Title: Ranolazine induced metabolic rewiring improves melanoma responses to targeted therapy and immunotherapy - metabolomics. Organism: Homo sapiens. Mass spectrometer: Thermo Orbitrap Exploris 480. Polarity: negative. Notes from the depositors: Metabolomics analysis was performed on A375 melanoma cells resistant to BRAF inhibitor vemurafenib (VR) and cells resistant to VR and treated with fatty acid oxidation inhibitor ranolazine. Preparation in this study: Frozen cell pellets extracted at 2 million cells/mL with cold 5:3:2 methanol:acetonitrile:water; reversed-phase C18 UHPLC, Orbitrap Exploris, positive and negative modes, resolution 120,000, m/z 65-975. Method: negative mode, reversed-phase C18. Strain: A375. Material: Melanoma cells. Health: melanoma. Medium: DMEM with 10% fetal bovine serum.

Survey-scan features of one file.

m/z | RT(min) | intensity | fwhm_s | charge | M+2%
285.083 | 1.87 | 1.2e7 | 6 | 1 | -
141.017 | 1.87 | 2.1e6 | 1 | - | -
157.123 | 1.87 | 1.0e6 | 9 | - | -
89.024 | 1.87 | 7.3e5 | 11 | - | -
83.025 | 1.88 | 2.2e6 | 2 | - | -
240.077 | 1.88 | 2.1e6 | 6 | 1 | -
275.054 | 1.88 | 9.1e5 | 6 | - | -
241.073 | 1.88 | 5.2e6 | 2 | 1 | -
116.929 | 1.90 | 2.5e6 | 5 | - | -
221.121 | 1.91 | 5.7e6 | 4 | - | -
301.129 | 1.92 | 6.8e5 | 3 | 1 | -
112.986 | 1.92 | 1.8e6 | 13 | - | -
242.176 | 1.93 | 5.1e6 | 2 | 1 | -
221.121 | 1.93 | 6.8e6 | 1 | 1 | 4
116.929 | 1.93 | 2.8e6 | 1 | - | -
307.159 | 1.93 | 8.5e5 | 1 | 1 | 25
237.098 | 1.93 | 7.4e5 | 9 | - | -
265.148 | 1.94 | 1.9e7 | 1 | 1 | 4
297.153 | 1.94 | 8.3e6 | 2 | 1 | 6
207.106 | 1.94 | 2.0e6 | 9 | 1 | -
315.181 | 1.94 | 1.8e6 | 1 | 1 | -
221.121 | 1.95 | 6.1e6 | 5 | 1 | 4
141.017 | 1.95 | 1.4e6 | 1 | - | -
146.966 | 1.95 | 6.9e5 | 9 | - | -
311.169 | 1.97 | 2.0e7 | 2 | 1 | 4
239.067 | 1.97 | 1.3e6 | 2 | - | -
379.156 | 1.97 | 8.2e5 | 2 | 1 | -
309.174 | 1.97 | 2.6e6 | 2 | 1 | 5
116.929 | 1.97 | 4.0e6 | 2 | - | -
243.160 | 1.97 | 8.9e5 | 2 | 1 | -
106.041 | 1.98 | 1.8e6 | 2 | - | -
353.200 | 1.98 | 1.6e6 | 2 | 1 | -
393.172 | 1.99 | 8.5e5 | 2 | 1 | -
325.184 | 1.99 | 2.2e7 | 2 | 1 | 5
293.179 | 1.99 | 5.2e6 | 2 | 1 | 5
397.227 | 2.00 | 7.4e5 | 2 | 1 | -
388.253 | 2.01 | 1.2e6 | 1 | - | -
683.326 | 2.01 | 1.1e6 | 1 | - | -
395.117 | 2.01 | 9.2e5 | 2 | - | -
215.165 | 2.01 | 9.0e5 | 2 | - | -
418.174 | 2.01 | 7.3e5 | 2 | - | -
213.150 | 2.01 | 1.6e6 | 2 | - | -
104.289 | 2.01 | 1.6e6 | 2 | - | -
429.180 | 2.01 | 1.5e6 | 3 | - | -
400.140 | 2.01 | 1.5e6 | 2 | 1 | -
100.786 | 2.01 | 1.2e6 | 2 | - | -
417.155 | 2.01 | 4.8e8 | 2 | 1 | 4
339.200 | 2.01 | 1.8e7 | 2 | 1 | 5
599.320 | 2.01 | 5.0e6 | 2 | 1 | -
697.342 | 2.01 | 2.0e6 | 2 | 1 | -
775.297 | 2.01 | 1.6e6 | 2 | 1 | -
571.291 | 2.01 | 1.1e6 | 2 | - | -
557.276 | 2.01 | 9.9e5 | 2 | - | -
307.195 | 2.01 | 9.8e5 | 2 | - | -
403.140 | 2.02 | 3.7e8 | 2 | 1 | 3
393.111 | 2.02 | 2.8e7 | 3 | 1 | 34
202.079 | 2.02 | 5.9e6 | 2 | 1 | -
420.130 | 2.02 | 4.9e6 | 3 | 1 | -
227.400 | 2.02 | 3.0e6 | 2 | - | -
715.276 | 2.02 | 2.6e6 | 2 | 1 | -
337.206 | 2.02 | 2.5e6 | 1 | - | -
199.134 | 2.02 | 1.1e6 | 2 | - | -
641.406 | 2.02 | 7.7e5 | 2 | 1 | -
116.929 | 2.02 | 5.3e6 | 3 | - | -
365.164 | 2.02 | 3.5e6 | 3 | 1 | 9
454.274 | 2.02 | 1.1e6 | 2 | - | -
524.299 | 2.02 | 1.1e6 | 2 | - | -
443.142 | 2.02 | 8.4e5 | 6 | - | -
903.463 | 2.03 | 8.6e5 | 2 | 2 | -
473.283 | 2.03 | 2.4e6 | 2 | 1 | -
381.232 | 2.03 | 1.1e6 | 1 | - | -
470.261 | 2.04 | 2.5e6 | 2 | 1 | -
141.017 | 2.04 | 1.7e6 | 6 | - | -
446.170 | 2.04 | 1.6e6 | 16 | - | -
227.401 | 2.04 | 1.4e6 | 1 | - | -
321.211 | 2.04 | 1.1e6 | 1 | - | -
257.176 | 2.04 | 9.6e5 | 2 | - | -
383.175 | 2.04 | 8.8e5 | 3 | - | -
146.966 | 2.04 | 8.2e5 | 6 | - | -
293.176 | 2.05 | 2.1e6 | 1 | 1 | -
343.213 | 2.06 | 1.4e6 | 2 | 1 | -
215.051 | 2.06 | 8.8e5 | 2 | 1 | -
83.025 | 2.06 | 1.5e6 | 1 | - | -
141.017 | 2.06 | 1.1e6 | 3 | - | -
106.041 | 2.06 | 1.0e6 | 1 | - | -
116.929 | 2.07 | 4.6e6 | 2 | - | -
83.025 | 2.07 | 1.1e6 | 4 | - | -
143.108 | 2.09 | 1.2e6 | 2 | 1 | -
239.060 | 2.09 | 2.5e6 | 2 | 1 | 11
299.186 | 2.09 | 8.7e5 | 2 | 1 | -
223.028 | 2.09 | 7.5e5 | 2 | - | -
419.151 | 2.10 | 9.9e5 | 13 | - | -
480.310 | 2.10 | 8.3e5 | 3 | 1 | -
271.192 | 2.10 | 7.3e5 | 1 | 1 | -
293.176 | 2.11 | 1.0e6 | 1 | 1 | -
127.001 | 2.12 | 7.7e5 | 8 | - | -
116.929 | 2.12 | 5.1e6 | 4 | - | -
465.304 | 2.14 | 5.3e6 | 2 | 1 | 5
239.129 | 2.14 | 1.1e6 | 2 | 1 | -
243.197 | 2.14 | 7.3e5 | 2 | 1 | -
106.041 | 2.14 | 7.0e5 | 1 | - | -
747.518 | 2.15 | 1.3e7 | 3 | 1 | 12
227.165 | 2.15 | 1.4e6 | 2 | 1 | -
773.534 | 2.15 | 2.4e6 | 4 | 1 | 16
116.929 | 2.16 | 5.1e6 | 2 | - | -
285.207 | 2.16 | 8.1e5 | 2 | - | -
366.221 | 2.16 | 7.4e5 | 2 | - | -
157.123 | 2.17 | 8.1e6 | 2 | 1 | -
211.134 | 2.17 | 1.2e6 | 1 | 1 | -
371.244 | 2.17 | 1.0e6 | 1 | 1 | -
488.065 | 2.17 | 6.0e7 | 2 | 1 | 33
551.061 | 2.17 | 7.6e6 | 2 | 1 | 33
606.001 | 2.17 | 2.7e6 | 2 | 1 | 39
255.197 | 2.17 | 1.4e6 | 2 | 1 | -
487.419 | 2.17 | 9.3e5 | 2 | 1 | -
623.967 | 2.17 | 8.6e5 | 1 | 1 | 64
492.058 | 2.17 | 7.5e5 | 2 | 1 | -
556.053 | 2.17 | 7.2e5 | 2 | 1 | 30
194.082 | 2.18 | 9.6e5 | 1 | 1 | -
411.170 | 2.20 | 2.3e6 | 11 | 1 | 10
283.264 | 2.20 | 1.1e6 | 31 | 1 | -
377.299 | 2.20 | 8.8e5 | 17 | - | -
366.222 | 2.20 | 7.4e5 | 2 | - | -
116.929 | 2.21 | 6.4e6 | 2 | - | -
389.273 | 2.21 | 8.8e5 | 20 | - | -
353.200 | 2.21 | 9.2e5 | 11 | 1 | -
351.203 | 2.23 | 1.4e7 | 12 | 1 | -
453.271 | 2.23 | 4.0e6 | 26 | - | -
865.503 | 2.23 | 3.4e6 | 2 | 1 | -
313.079 | 2.23 | 2.5e6 | 1 | - | -
134.895 | 2.23 | 2.4e6 | 12 | - | -
136.892 | 2.23 | 7.9e5 | 12 | - | -
375.294 | 2.23 | 4.0e7 | 25 | 1 | 3
305.197 | 2.23 | 5.7e6 | 19 | - | -
863.566 | 2.23 | 3.9e6 | 5 | 1 | 15
519.391 | 2.23 | 3.2e6 | 11 | 1 | 7
257.176 | 2.23 | 1.5e6 | 1 | 1 | -
403.289 | 2.23 | 7.7e5 | 24 | - | -
352.202 | 2.24 | 6.9e5 | 12 | - | -
116.929 | 2.24 | 1.3e7 | 2 | - | -
117.929 | 2.24 | 1.6e6 | 3 | - | -
388.155 | 2.25 | 7.0e6 | 2 | 1 | 3
112.986 | 2.25 | 1.1e6 | 6 | - | -
127.001 | 2.25 | 8.4e5 | 10 | - | -
841.503 | 2.25 | 1.0e6 | 2 | 1 | -
171.139 | 2.26 | 8.9e6 | 1 | 1 | -
501.435 | 2.26 | 2.0e6 | 2 | 1 | -
366.222 | 2.26 | 1.1e6 | 4 | - | -
477.344 | 2.26 | 8.1e5 | 2 | 1 | -
116.929 | 2.27 | 2.0e7 | 2 | - | -
867.519 | 2.27 | 1.6e6 | 2 | 1 | 18
271.228 | 2.28 | 9.8e5 | 2 | 1 | -
366.222 | 2.28 | 9.7e5 | 1 | 1 | -
141.017 | 2.29 | 1.2e6 | 12 | - | -
817.503 | 2.29 | 1.0e6 | 2 | 1 | -
112.986 | 2.30 | 1.3e6 | 6 | - | -
269.212 | 2.30 | 1.0e6 | 3 | 1 | -
118.927 | 2.30 | 8.6e5 | 4 | - | -
855.503 | 2.30 | 8.4e5 | 4 | 1 | -
445.354 | 2.32 | 6.0e6 | 4 | 1 | 4
431.338 | 2.32 | 5.1e6 | 4 | 1 | 3
421.309 | 2.32 | 1.4e6 | 4 | 1 | 31
116.929 | 2.32 | 2.9e7 | 1 | - | -
343.171 | 2.32 | 3.3e6 | 2 | 1 | 3
366.222 | 2.32 | 9.8e5 | 3 | - | -
889.581 | 2.32 | 7.6e5 | 6 | - | -
233.155 | 2.33 | 8.4e5 | 1 | 1 | -
297.244 | 2.34 | 8.2e5 | 2 | 1 | -
333.228 | 2.34 | 1.5e6 | 2 | 1 | -
185.155 | 2.34 | 1.2e6 | 2 | 1 | -
419.302 | 2.35 | 7.4e5 | 4 | 1 | -
141.017 | 2.36 | 1.4e6 | 5 | - | -
869.536 | 2.36 | 9.4e5 | 2 | 1 | -
389.309 | 2.36 | 5.4e7 | 41 | 1 | 3
116.929 | 2.36 | 4.0e7 | 4 | 1 | -
365.218 | 2.36 | 8.1e6 | 19 | 1 | 7
106.041 | 2.36 | 5.7e6 | 2 | - | -
467.287 | 2.36 | 5.3e6 | 26 | 1 | 7
533.406 | 2.36 | 2.9e6 | 28 | 1 | -
83.025 | 2.36 | 2.8e6 | 5 | 1 | -
341.174 | 2.36 | 2.4e6 | 17 | 1 | 3
443.242 | 2.36 | 2.4e6 | 18 | 1 | 33
114.934 | 2.36 | 1.9e6 | 3 | - | -
881.519 | 2.36 | 1.9e6 | 4 | 1 | -
165.041 | 2.36 | 1.7e6 | 1 | - | -
425.185 | 2.36 | 1.5e6 | 18 | - | -
407.265 | 2.36 | 9.6e5 | 26 | - | -
525.201 | 2.36 | 8.8e5 | 12 | 1 | 10
831.503 | 2.36 | 8.0e5 | 2 | 1 | -
306.202 | 2.36 | 7.9e5 | 20 | - | -
869.517 | 2.39 | 1.1e6 | 3 | 1 | 14
366.221 | 2.39 | 8.3e5 | 2 | - | -
205.160 | 2.41 | 1.2e6 | 1 | 1 | -
313.239 | 2.41 | 1.1e6 | 2 | 1 | -
269.212 | 2.41 | 8.8e5 | 2 | 1 | -
366.222 | 2.41 | 6.9e5 | 6 | - | -
819.519 | 2.42 | 1.4e6 | 2 | 1 | 18
118.927 | 2.42 | 1.1e6 | 7 | - | -
250.145 | 2.42 | 8.1e5 | 2 | 1 | -
431.301 | 2.42 | 1.4e6 | 3 | 1 | -
